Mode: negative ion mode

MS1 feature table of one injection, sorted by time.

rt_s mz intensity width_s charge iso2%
1156 457.772 1.4e1 9 - -
1157 246.852 2.5e1 12 - -
1157 450.748 1.8e1 6 - -
1157 401.791 1.4e1 10 - -
1157 459.750 1.2e1 11 - -
1158 443.679 1.7e1 7 - -
1158 342.846 1.5e1 11 - -
1158 243.854 1.3e1 6 - -
1159 202.884 2.3e1 13 - -
1159 480.711 2.0e1 12 - -
1159 344.847 1.5e1 8 - -
1160 359.702 2.5e1 5 - -
1160 533.674 2.4e1 9 - -
1160 634.553 1.4e1 7 - -
1160 256.829 1.3e1 9 - -
1161 450.658 2.4e1 5 - -
1161 163.884 1.8e1 17 - -
1161 294.792 1.6e1 12 - -
1162 364.700 3.4e1 9 - -
1162 214.820 1.6e1 7 - -
1163 436.659 1.6e1 8 - -
1165 272.784 2.0e1 9 - -
1165 441.665 1.7e1 7 - -
1165 243.850 1.5e1 10 - -
